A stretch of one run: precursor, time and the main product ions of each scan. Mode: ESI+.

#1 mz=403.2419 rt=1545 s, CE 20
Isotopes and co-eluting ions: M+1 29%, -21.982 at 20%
strong (>30%): 403.243 280.218 140.909
medium (5-30%): 80.024 158.955 160.990 238.140 312.074 330.979 339.917 340.755 348.693 394.006

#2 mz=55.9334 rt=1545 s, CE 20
strong (>30%): 55.932
medium (5-30%): 46.772

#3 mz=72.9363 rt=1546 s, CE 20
strong (>30%): 55.934 45.037
medium (5-30%): 54.829

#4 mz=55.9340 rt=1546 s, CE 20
strong (>30%): 55.934
medium (5-30%): 49.412

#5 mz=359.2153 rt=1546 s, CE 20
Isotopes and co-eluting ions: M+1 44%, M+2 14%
strong (>30%): 263.921 287.143
medium (5-30%): 77.952 174.006 199.971 237.268 265.813 294.166

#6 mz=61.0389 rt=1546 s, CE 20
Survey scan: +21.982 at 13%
strong (>30%): 55.905

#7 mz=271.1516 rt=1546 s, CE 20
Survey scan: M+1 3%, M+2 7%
strong (>30%): 133.963 254.241 56.049 45.036 146.972 138.962
medium (5-30%): 118.975 261.180

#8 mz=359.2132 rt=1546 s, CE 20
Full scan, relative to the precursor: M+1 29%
strong (>30%): 359.218 174.980 294.943
medium (5-30%): 64.897 128.991 254.222 258.924 288.038 326.335

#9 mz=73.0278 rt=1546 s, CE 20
strong (>30%): 56.964
medium (5-30%): 48.217 52.001

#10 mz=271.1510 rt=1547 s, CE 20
strong (>30%): 41.038 214.937 55.937 254.241
medium (5-30%): 99.998 105.107 150.116 152.056

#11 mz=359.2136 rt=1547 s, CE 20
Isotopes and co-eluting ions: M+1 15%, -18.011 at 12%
strong (>30%): 57.082 58.073 359.217 253.065 184.944 226.965
medium (5-30%): 90.023 92.098 115.999 249.825 273.827 288.692

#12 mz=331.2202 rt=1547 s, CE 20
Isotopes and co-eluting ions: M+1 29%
strong (>30%): 57.069 331.218 71.930 279.171 55.935 167.932 202.869 71.087 209.965 226.967 245.958
medium (5-30%): 113.972 130.977 106.994 173.128 242.188 280.294

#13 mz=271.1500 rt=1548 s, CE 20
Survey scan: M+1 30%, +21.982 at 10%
strong (>30%): 41.038 162.896 61.040 188.929
medium (5-30%): 154.801 169.964 192.869 199.988 202.128 258.318 262.783

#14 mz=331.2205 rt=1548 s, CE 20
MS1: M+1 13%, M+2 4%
strong (>30%): 331.221 43.053 55.932 132.964
medium (5-30%): 198.927 172.983 241.951 193.912 71.929 163.073 313.271
weak (<5%): 48.907 112.937 145.967 194.882 303.780 324.316

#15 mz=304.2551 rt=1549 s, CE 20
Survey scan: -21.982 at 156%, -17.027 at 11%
strong (>30%): 156.889 61.038 132.902
medium (5-30%): 50.908 95.081 96.855 137.123 209.269 215.144 252.316

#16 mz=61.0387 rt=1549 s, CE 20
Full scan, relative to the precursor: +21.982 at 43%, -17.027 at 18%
strong (>30%): 52.253

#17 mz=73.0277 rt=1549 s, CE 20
strong (>30%): 55.933
medium (5-30%): 51.216 61.570 65.044

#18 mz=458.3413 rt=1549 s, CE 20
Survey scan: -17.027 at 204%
strong (>30%): 417.290 292.846 245.859 45.032 263.936 442.319 134.090 369.135 382.945
medium (5-30%): 270.915 223.171 245.236 321.876 323.231 372.055 404.650

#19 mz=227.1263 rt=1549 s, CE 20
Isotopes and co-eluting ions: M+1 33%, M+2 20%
strong (>30%): 45.033 124.970
medium (5-30%): 107.871 165.962 198.794 199.988

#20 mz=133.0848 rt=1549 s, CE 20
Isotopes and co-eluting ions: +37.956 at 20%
strong (>30%): 45.034
medium (5-30%): 55.802 69.516 69.739 81.768 84.918 114.792

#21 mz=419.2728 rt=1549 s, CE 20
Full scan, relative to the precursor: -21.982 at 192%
strong (>30%): 185.002 419.272 293.877 216.835 363.869 278.797
medium (5-30%): 145.917 195.040 262.192 313.984 326.966 381.945

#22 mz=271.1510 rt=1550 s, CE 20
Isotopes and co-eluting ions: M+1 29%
strong (>30%): 61.038 204.029 254.246 45.032 186.934
medium (5-30%): 41.916 66.088 136.109 177.989 231.201

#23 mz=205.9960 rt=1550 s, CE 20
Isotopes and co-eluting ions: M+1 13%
strong (>30%): 40.969 163.000 164.937
medium (5-30%): 82.118 110.138 136.054 155.910 172.864

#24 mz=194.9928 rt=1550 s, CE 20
strong (>30%): 45.033
medium (5-30%): 47.903 49.333 74.572 81.548 95.314 121.779 131.282 191.523

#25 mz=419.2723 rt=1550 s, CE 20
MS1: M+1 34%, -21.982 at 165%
strong (>30%): 419.274 43.054 181.076
medium (5-30%): 271.905 350.079 41.916 166.136 260.799 278.109 329.720 331.992 340.013 347.968

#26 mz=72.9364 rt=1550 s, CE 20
strong (>30%): 65.929

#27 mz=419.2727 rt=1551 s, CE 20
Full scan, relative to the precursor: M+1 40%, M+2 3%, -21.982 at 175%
strong (>30%): 419.269 193.016 360.322 388.962
medium (5-30%): 328.860 231.939 337.938 57.916 69.089 101.007 229.889 319.714 338.733 364.379 385.683

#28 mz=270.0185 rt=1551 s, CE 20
strong (>30%): 45.033 161.130 185.945
medium (5-30%): 168.941 174.008 93.129 106.060 226.863

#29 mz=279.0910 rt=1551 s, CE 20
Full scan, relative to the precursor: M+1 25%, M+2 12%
strong (>30%): 56.941 55.933 53.037 100.962 118.941 119.941 141.067 117.931 202.998 135.942 193.000 176.981 170.026 158.974 279.088
medium (5-30%): 129.162 134.019 164.842 237.811

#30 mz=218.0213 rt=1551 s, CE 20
strong (>30%): 56.941 118.940 55.933 148.987
medium (5-30%): 59.048 153.954 161.707 57.451
weak (<5%): 45.906 70.897 71.424 91.330 124.651

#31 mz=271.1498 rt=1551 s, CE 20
strong (>30%): 162.897 44.059 160.907 45.033 141.107
medium (5-30%): 141.091 106.060 153.985 249.746

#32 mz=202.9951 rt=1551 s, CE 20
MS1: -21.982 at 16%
strong (>30%): 55.934
medium (5-30%): 52.362 53.745 69.684 133.249 188.011

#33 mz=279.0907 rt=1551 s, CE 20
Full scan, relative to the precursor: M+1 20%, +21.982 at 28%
strong (>30%): 158.971 117.935 114.981 220.033 56.942 54.032 116.976 136.954 53.037 144.958 174.031 40.962 159.981 118.941 72.936 206.018 279.090 172.017 178.976
medium (5-30%): 219.058 113.974 72.944

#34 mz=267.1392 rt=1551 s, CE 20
strong (>30%): 45.033 133.000 194.988 193.995
medium (5-30%): 50.059 105.130 120.838 124.963 131.028 167.159 168.086 191.131 239.228

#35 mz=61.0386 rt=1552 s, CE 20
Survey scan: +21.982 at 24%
strong (>30%): 43.983
medium (5-30%): 40.144

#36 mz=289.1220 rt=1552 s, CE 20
strong (>30%): 246.989 55.935
medium (5-30%): 58.954 108.852 192.224 238.922 259.213 282.281

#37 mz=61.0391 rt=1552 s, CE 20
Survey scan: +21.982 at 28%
strong (>30%): 41.475

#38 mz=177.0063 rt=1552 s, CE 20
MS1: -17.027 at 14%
strong (>30%): 56.964
medium (5-30%): 60.050 64.051 64.907 116.035

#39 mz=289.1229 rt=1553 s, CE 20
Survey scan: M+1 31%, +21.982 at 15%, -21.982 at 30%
strong (>30%): 177.953 144.992 122.946 261.216 162.095
medium (5-30%): 230.036 152.164 153.021 218.983 249.781

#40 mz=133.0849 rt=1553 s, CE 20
strong (>30%): 71.321 102.133 108.665 110.086 111.301

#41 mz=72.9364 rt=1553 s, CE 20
strong (>30%): 55.934 54.936 56.933
medium (5-30%): 44.293

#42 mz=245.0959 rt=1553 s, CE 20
strong (>30%): 189.089 113.937 47.084 48.471 55.613 58.653 61.186 65.224 77.582 92.790 99.546 107.199 119.734 160.040 176.269 184.130 209.819 213.437 230.213

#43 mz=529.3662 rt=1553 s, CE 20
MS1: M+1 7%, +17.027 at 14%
strong (>30%): 418.411 407.852 435.855 73.029 247.202 468.959
medium (5-30%): 137.005 144.051 233.948 241.001 280.299 302.817 305.860 340.842 360.818 373.317 383.670 439.368 458.206 458.550 461.030 468.539

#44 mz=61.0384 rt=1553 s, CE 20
strong (>30%): 51.789 52.399

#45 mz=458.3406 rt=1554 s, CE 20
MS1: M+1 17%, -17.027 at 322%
strong (>30%): 139.074 357.194 315.175 43.054
medium (5-30%): 159.034 358.124 133.979 192.014 253.163 290.227 304.367 343.989 350.947 370.822 377.339 446.035

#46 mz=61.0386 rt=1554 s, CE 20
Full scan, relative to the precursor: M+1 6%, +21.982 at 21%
strong (>30%): 40.839 54.005

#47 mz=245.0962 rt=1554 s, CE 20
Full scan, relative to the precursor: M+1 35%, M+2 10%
strong (>30%): 115.055 71.084 55.053
medium (5-30%): 178.950

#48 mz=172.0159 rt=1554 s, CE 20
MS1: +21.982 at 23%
strong (>30%): 41.038
medium (5-30%): 48.241 48.611 52.472 55.305 61.097 65.720 68.659 74.282 86.486 89.132 103.387 113.593 119.528 153.985 162.898 164.519

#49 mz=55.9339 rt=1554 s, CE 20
strong (>30%): 44.418 45.357 46.189 46.575

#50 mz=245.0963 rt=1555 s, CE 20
strong (>30%): 43.053 245.098 81.949 161.092
medium (5-30%): 176.223 157.882 160.910 164.906 206.970

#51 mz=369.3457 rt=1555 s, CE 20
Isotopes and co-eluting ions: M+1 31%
strong (>30%): 61.039 121.100 165.086 82.072
medium (5-30%): 247.238 120.086 273.251 55.943 109.098 151.015 197.838 326.054 329.888 337.704

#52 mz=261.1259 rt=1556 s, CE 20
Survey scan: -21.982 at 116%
strong (>30%): 261.126 44.991
medium (5-30%): 55.932 74.076 124.839 124.925 132.843 152.118 192.102 230.227 230.793

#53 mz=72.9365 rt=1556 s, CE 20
strong (>30%): 55.935
medium (5-30%): 55.986

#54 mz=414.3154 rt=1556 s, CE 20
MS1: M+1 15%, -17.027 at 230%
strong (>30%): 271.150 45.033 57.066 354.019 253.140 178.115
medium (5-30%): 166.063 117.870 125.926 131.019 217.849 360.340 363.851 397.132 406.280

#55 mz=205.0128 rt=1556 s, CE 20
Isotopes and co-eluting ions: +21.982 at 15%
strong (>30%): 163.111 87.958 45.925 203.202

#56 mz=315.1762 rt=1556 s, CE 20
strong (>30%): 298.218 61.039 89.058
medium (5-30%): 69.048 84.907 148.821 177.138 268.872 286.709

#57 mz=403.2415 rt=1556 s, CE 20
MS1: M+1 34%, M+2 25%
strong (>30%): 403.236 197.003 240.075
medium (5-30%): 163.923 169.162 255.763 259.800 305.069 312.799 339.086

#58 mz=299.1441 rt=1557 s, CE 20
strong (>30%): 244.055 226.105 230.965
medium (5-30%): 94.971 164.993 209.178 213.878 221.114 237.888 252.296

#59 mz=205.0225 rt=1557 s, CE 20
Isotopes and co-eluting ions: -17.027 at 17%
strong (>30%): 72.936
medium (5-30%): 57.039 80.083 175.115

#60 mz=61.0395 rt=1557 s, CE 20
strong (>30%): 43.983
medium (5-30%): 41.661 45.903 57.277

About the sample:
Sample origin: Homo sapiens
Instrument: Bruker TIMS tof MS
Run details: extract: FASP filtrate; material: urine; factor: Metabolite peak Area; sample source: Urine; chromatography: Reversed phase; Bruker Intensity Solo 1.8 C18-2 (2.1 × 100 mm 1.8 μm 90 Å)
Project: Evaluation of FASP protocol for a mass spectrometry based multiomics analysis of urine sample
